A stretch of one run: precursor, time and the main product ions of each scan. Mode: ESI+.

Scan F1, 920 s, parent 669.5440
strong (>30%): 669.5535
medium (5-30%): 652.5690 538.3307 330.1520
weak (<5%): 638.1050 628.3954 601.6420 380.2477 373.2936 331.0795 312.2925 311.2912 309.1938 309.0692

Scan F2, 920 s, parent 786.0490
strong (>30%): 786.0583 731.4755
medium (5-30%): 722.6199 610.2415 564.3959 509.4514 508.3586 462.3208 449.2776 404.1933 369.3748 281.0618 148.0250 101.0636

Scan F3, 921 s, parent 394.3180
strong (>30%): 363.2360 359.2219 359.1314 337.2805 302.2408 271.1352 259.0659 212.1448 177.0538 161.1393 151.0934 89.0556

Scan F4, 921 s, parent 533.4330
strong (>30%): 487.2905 351.2499 319.2165 312.8947 298.1051 265.1972 206.0863

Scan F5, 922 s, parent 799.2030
strong (>30%): 799.2018
medium (5-30%): 778.0490 771.4988 764.5613 762.5289 751.1722 713.9398 695.3424 613.0793 494.1228 419.3409 328.2738 281.8447 281.0495

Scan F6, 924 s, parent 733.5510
strong (>30%): 733.5585
medium (5-30%): 692.4703 610.5173 428.3489 377.1552
weak (<5%): 719.8077 697.3477 692.9708 657.6714 634.9691 624.5530 569.4593 477.3103 241.0499

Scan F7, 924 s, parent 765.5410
strong (>30%): 765.5519
medium (5-30%): 735.6432 720.0735 684.0070 645.4958 324.1481 244.1661 160.1274
weak (<5%): 749.6364 656.2532 609.8607 573.8766 480.1874 475.2682 454.2119 447.2283 330.0849

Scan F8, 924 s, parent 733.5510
strong (>30%): 733.5576
medium (5-30%): 719.5751 665.4409 239.1650
weak (<5%): 697.5578 607.4372 547.3502 486.9977 477.3088 449.2831 430.2497 415.2952 287.7070 239.1510 238.0879 169.0509

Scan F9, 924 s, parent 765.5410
strong (>30%): 724.4620 691.8560 645.0372 575.1761 489.3504 470.1303 426.9274 387.1892 330.2169 283.2700

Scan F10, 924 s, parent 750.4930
strong (>30%): 736.7740 729.7374 710.5653 706.2824 692.4832 632.0300 594.7159 568.5273 540.2280 516.8519 506.9945 415.3404 411.2800 375.2827 335.9245 283.2808 227.2107 203.0270 115.0772 108.0849

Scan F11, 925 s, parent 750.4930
strong (>30%): 750.4966
medium (5-30%): 705.4825 598.8824 283.2729
weak (<5%): 679.4662 665.5193 650.9492 570.7225 554.4015 530.9534 511.3805 445.8981 343.2580 335.0923 283.2523 256.1847 255.2305 71.0815

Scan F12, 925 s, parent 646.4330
strong (>30%): 646.4337 583.3926 573.3564 516.8466 467.3101 429.2763 351.2245 341.2961 336.3393 313.6978 301.2951 283.9873 229.1414 206.1420
medium (5-30%): 633.0274 632.4333 437.7720 380.7411 351.3145 153.0562 133.0810 64.9810

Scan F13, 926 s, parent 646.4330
strong (>30%): 622.4127 619.3892 603.9108 585.4056 564.9713 559.4679 534.5652 499.1701 472.6655 448.2927 439.2886 389.2579 325.1006 320.3080 292.1746 270.1412 268.2120 215.1558 81.0369

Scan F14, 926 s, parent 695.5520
strong (>30%): 666.7512 648.4877 531.2848 495.4282 419.9597 410.4035 382.2090 293.1696 259.1493 215.1473 184.2095 169.0730

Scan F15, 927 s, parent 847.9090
strong (>30%): 847.9005
medium (5-30%): 665.4581 334.9690 184.1274
weak (<5%): 830.9841 570.7822 550.4570 447.3415 391.9972 353.9815 259.1273

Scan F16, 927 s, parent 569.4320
strong (>30%): 371.2293 341.6870 177.1143 133.0872
medium (5-30%): 517.2097 407.8486 328.2054 309.0199 271.1618 247.1200 155.1124

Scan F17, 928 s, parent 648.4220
strong (>30%): 630.4396 613.5786 577.4803 529.3859 495.2737 479.2994 411.1572 261.1261 259.1170 245.1108 180.1095 152.1517

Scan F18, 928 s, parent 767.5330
strong (>30%): 729.5403 727.0012 572.3772 564.3604 389.2414 301.0812 247.8304 223.0049
medium (5-30%): 721.5840 625.6949 620.4175 599.3820 572.4853 553.3692 505.0994 435.2292 419.0279 335.1212 308.0845

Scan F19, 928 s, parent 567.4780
strong (>30%): 526.9766 486.9798 432.0783 313.0329 302.0829 301.0867 273.0692 177.1127 175.9592 105.0673

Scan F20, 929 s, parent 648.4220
strong (>30%): 630.4935 630.4732 613.5623 607.5400 574.5916 552.3340 551.3422 551.3305 523.6395 494.3574 456.4026 383.2173 382.1227 292.2901 191.1094 174.0152 126.0207

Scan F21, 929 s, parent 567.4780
strong (>30%): 512.2579 489.1672 488.4854 456.3429 404.4393 327.2025 313.0537 283.1009 243.9426 142.9409 73.0295

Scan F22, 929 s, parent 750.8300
strong (>30%): 750.8335
medium (5-30%): 678.4332 669.9617 664.9600 604.3592 545.3748 538.1743 437.3067 433.4135 138.0962

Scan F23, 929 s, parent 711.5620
strong (>30%): 711.5724
medium (5-30%): 681.1249 649.5739 628.9680 583.4126 454.3579 287.1629 236.1636 142.0953
weak (<5%): 666.6771 665.4357 610.3750 598.3521 552.3269 378.2457 375.2995 297.0685 289.1429 131.0820

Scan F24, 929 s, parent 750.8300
strong (>30%): 677.3978 669.4802 636.6279 610.3447 551.4258 537.4507 526.2349 377.2291 229.0869 169.0569 81.0252 71.0843

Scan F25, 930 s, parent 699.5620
strong (>30%): 692.2538 682.4908 671.9257 616.2611 598.9482 532.2637 529.7578 478.9591 364.2353 261.0546 71.0856

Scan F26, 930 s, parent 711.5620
strong (>30%): 711.5701
medium (5-30%): 670.4727 623.6645 610.4019 609.3771 496.8754 469.3130 453.2938
weak (<5%): 670.4593 667.4586 649.5977 643.3073 627.5567 610.3810 545.2827 544.2823 544.2307 497.2760 493.2632 405.2556 219.0284 64.9764

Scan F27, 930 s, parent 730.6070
strong (>30%): 708.9912 702.5500 663.3782 648.9808 609.1721 605.1514 531.9529 529.3849 510.9251 417.1548 392.3143 379.1414 369.0562 289.1267 69.0454

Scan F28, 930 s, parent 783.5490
strong (>30%): 783.5513 758.9779
medium (5-30%): 737.5616 663.4562 631.9243 547.4243 512.3274 505.1798 499.2943 474.7830 372.1736 367.1523 330.9860 308.9844 214.1589 185.1295 175.1373 122.0974

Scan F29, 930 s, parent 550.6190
strong (>30%): 550.6237 495.2625
medium (5-30%): 533.4805 532.5286 508.4557 506.5060 496.2804 495.2972 439.1989 433.9272 383.1546 383.1339 310.3151 221.0880 161.0488
weak (<5%): 312.2856 312.2567

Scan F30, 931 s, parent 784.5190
strong (>30%): 768.2586 237.0713
medium (5-30%): 778.5372 755.4370 751.8383 744.0591 701.5091 678.4529 467.3262 301.0144 210.1112 124.0841

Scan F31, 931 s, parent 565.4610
strong (>30%): 484.9755 365.2098 299.3184 273.1143
medium (5-30%): 488.5547 480.0614 421.2617 337.3606 325.0756 282.2753 231.1391 230.0599 226.9465 205.0773 107.9628

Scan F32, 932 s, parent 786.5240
strong (>30%): 663.4619 124.0863
medium (5-30%): 723.5957 672.9655 664.4649 663.4380 656.0921 652.0664 608.4250 607.3987 442.1371 246.9516
weak (<5%): 551.3081 457.1284 342.3391 295.2357

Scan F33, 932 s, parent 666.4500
strong (>30%): 622.0079 619.4062 611.3900 610.3899 609.4047 567.5190 554.3459 551.3410 498.2979 226.9700 219.1796
medium (5-30%): 648.3553 625.4466 610.4097 609.3809 546.8691 498.2779 496.3124 496.2575 389.2014 388.1474 133.0848

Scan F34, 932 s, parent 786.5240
strong (>30%): 663.4643 124.0867
medium (5-30%): 760.8427 725.6212 664.4508 663.6609 650.7982 624.6784 607.4044 607.3820 376.1769 125.1031 124.1088 124.0945 109.1047
weak (<5%): 608.4100 608.3836 552.3430 551.3312 439.2064 413.1725 125.0686

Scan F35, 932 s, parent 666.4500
strong (>30%): 610.4274 610.3966 553.3491 498.2874
medium (5-30%): 635.3071 610.3734 609.3929 569.4617 568.8587 555.3580 554.3462 554.3207 553.3335 499.2703 498.2642 497.2719 452.2024 441.2028 385.1293 351.1256 305.1594 275.1408

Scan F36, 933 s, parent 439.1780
strong (>30%): 383.1399 328.0888 327.0941 327.0796
medium (5-30%): 393.1956 384.1538 384.1424 383.6792 371.1671 357.1507 328.0702 315.1623 252.1377 221.0815

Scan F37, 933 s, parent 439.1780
strong (>30%): 327.0785
medium (5-30%): 384.1418 383.1420 357.1388 328.1009 328.0869 243.1682
weak (<5%): 357.8069 357.1615 328.0656 287.0764 269.0436 268.8150 225.1318 153.1505 134.0914

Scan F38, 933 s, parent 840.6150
strong (>30%): 840.6274
medium (5-30%): 826.5248 824.8550 823.5305 819.4681 796.4940 779.9975 709.2059 706.6784 583.3719 559.3696 466.3052 357.2078 345.1446 324.1488 323.0175 307.1100 225.2583 179.0633 175.1184 117.0880

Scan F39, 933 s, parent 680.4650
strong (>30%): 663.4575 608.3862 607.3901
medium (5-30%): 666.4433 664.4659 664.4494 661.8832 625.3632 552.3525 552.3225 551.3376 551.3137 496.2744 463.1424 439.2161 438.2778 380.7390 329.1125 315.2036 298.2347 244.1656
weak (<5%): 275.0458

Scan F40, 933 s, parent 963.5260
strong (>30%): 685.4552 685.4360 301.0769
medium (5-30%): 963.5279 879.4961 814.5433 735.4361 686.4508 685.4095 642.0262
weak (<5%): 905.8896 708.9678 685.1996 659.4880 405.0190 403.1845 388.9179 365.9263 302.0887

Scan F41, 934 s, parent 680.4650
strong (>30%): 664.4604 663.4531 607.3928 551.3312
medium (5-30%): 680.4687 665.4496 638.4241 635.4406 613.7291 608.4050 608.3889 567.7691 567.3266 552.3498 552.3261 547.8642 495.2645 419.2148 401.2636 359.2138 249.1835 150.0904

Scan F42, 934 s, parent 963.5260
strong (>30%): 686.4417 685.4396 301.0851
medium (5-30%): 963.5166 687.4449 301.0649
weak (<5%): 922.9612 917.8242 877.0500 874.9029 865.8146 847.1784 811.9371 780.7491 747.9556 360.9584 312.2991 280.0544 272.0106

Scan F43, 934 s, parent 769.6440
strong (>30%): 685.4355 467.3238
medium (5-30%): 767.7123 704.9454 687.4521 687.0222 670.4659 633.4656 611.6968 600.3657 526.8232 506.8404 465.2276 290.1268

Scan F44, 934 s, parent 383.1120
strong (>30%): 327.0878 327.0763
medium (5-30%): 355.0996 328.0859 325.0973 302.0779 273.0452 247.0929 234.0425 233.0293 230.0970 228.0905 219.1368 200.9964 135.0457 126.0269 95.0923

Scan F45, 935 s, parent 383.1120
strong (>30%): 327.0820
medium (5-30%): 368.7090 342.2130 328.0946 327.1061 319.0638 292.1232 277.1813 229.1061 209.1149 204.0297 194.0757 152.0684 151.0768 121.0582 93.0279
weak (<5%): 301.1719 271.2001 233.0322

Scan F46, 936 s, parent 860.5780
strong (>30%): 198.1286
medium (5-30%): 860.5900 845.5670 845.4014 740.9691 724.4285 712.9384 687.4461 663.4456 632.9106 583.3875 199.1299
weak (<5%): 833.8818 820.9304 772.5177 441.2955 199.1735 198.1527

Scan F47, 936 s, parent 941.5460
strong (>30%): 280.0992 279.0947
medium (5-30%): 923.9501 911.6135 887.9022 799.5170 796.0071 750.7218 714.7258 687.4226 685.4460 483.1900 383.2454 281.1669 277.1570 239.0372 159.1155
weak (<5%): 281.1762

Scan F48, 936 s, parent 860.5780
strong (>30%): 198.1290
medium (5-30%): 844.5208 833.2261 815.4888 722.9786 660.4149 601.9686 512.2934 380.2499 283.0414 235.1555 199.1207 198.1823 91.0618
weak (<5%): 804.6411 787.6685 718.5461 413.0352 199.1312 197.1115 126.1134

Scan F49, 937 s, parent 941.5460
strong (>30%): 279.0937
medium (5-30%): 867.5933 674.7496 280.0985 280.0855 279.1806
weak (<5%): 537.4328 368.2274 279.1920 196.1017 181.0832

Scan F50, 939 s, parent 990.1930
strong (>30%): 990.1904
medium (5-30%): 685.4609
weak (<5%): 962.6274 944.4101 832.0372 329.1604 111.1120

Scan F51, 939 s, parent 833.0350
strong (>30%): 798.4797 751.0112 596.7077 538.1254 508.3739 459.0904 389.9869 379.1803 252.1941 250.0738

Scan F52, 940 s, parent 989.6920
strong (>30%): 989.6807
medium (5-30%): 948.5924 861.8939 798.7529 781.5383 707.5020 687.4823 680.4137 602.9911 351.3065 327.2356
weak (<5%): 584.9141 327.2656 327.0782 312.2544

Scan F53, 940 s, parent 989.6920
strong (>30%): 989.6918 944.7747
medium (5-30%): 908.9109 907.4150 903.5552 852.3939 805.5205 759.4916 608.9276 595.2608 475.9357 369.3666 244.2211

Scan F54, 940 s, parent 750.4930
strong (>30%): 750.5029
medium (5-30%): 734.2690 706.1558 664.4677 371.2249 261.1030
weak (<5%): 665.4376 569.4326 551.3290 527.3918 445.1011 442.2102 367.2490 283.2634 283.1349 253.8136 215.1601

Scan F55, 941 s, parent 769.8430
strong (>30%): 769.8533
medium (5-30%): 687.8932 685.4938 681.2195 652.4980 270.0150 217.1333
weak (<5%): 723.4391 702.5232 685.4020 662.5082 655.1318 652.4063 583.8358 552.5017 548.4595 467.3637 407.1517 383.9653

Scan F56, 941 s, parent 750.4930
strong (>30%): 709.6164 709.4354 708.2008 704.4922 691.5005 663.4558 632.3865 607.3858 607.1807 583.4769 569.4148 552.3382 531.3639 389.2587 369.9895 361.9257 354.1250 205.1418 162.9754

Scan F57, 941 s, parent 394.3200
strong (>30%): 342.1052 279.1224 249.0469 241.0433 207.1037 195.1237 175.0315

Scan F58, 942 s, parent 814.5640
strong (>30%): 814.5633
medium (5-30%): 806.5014 661.4424 597.5270 594.8459 587.5307 554.8736 452.1041 295.2012 97.0609

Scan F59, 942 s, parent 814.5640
strong (>30%): 814.5610
medium (5-30%): 775.6722 727.6314 669.4366 556.4558 346.2875 243.1614 232.1032
weak (<5%): 768.5032 508.9662 373.2540

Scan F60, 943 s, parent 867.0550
strong (>30%): 776.5410 769.8484 651.4485 623.5175 588.5497 253.1072 218.9705 181.0863
medium (5-30%): 822.4982 748.5309 682.5126 641.4794 589.5465 484.9706

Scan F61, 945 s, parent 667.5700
strong (>30%): 659.6972 654.6998 623.2786 598.7394 598.4823 584.0977 583.5114 512.5510 467.7050 430.6748 422.1973 298.2744 252.0728 117.0866 97.0996

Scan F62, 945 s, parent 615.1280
strong (>30%): 534.9564 487.2785 444.0325 439.0298 416.2584 380.9380 367.0274 360.0532 359.0767 359.0587 358.0712 357.0621 356.0616 315.6717 298.9385 278.2223 267.9942 259.1277 224.0839 189.0534 177.1118 174.0303

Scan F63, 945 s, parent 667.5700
strong (>30%): 650.3347 627.4415 609.9404 446.9785 385.0587 311.0143 283.2717 282.0828 269.9635 259.9244 248.1231 244.1573 226.9589

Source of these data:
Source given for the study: cover crops
Preparation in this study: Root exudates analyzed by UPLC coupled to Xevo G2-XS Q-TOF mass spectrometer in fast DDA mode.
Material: root exudate
Data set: CoverCrop RootExudates LCMS/MS DDA
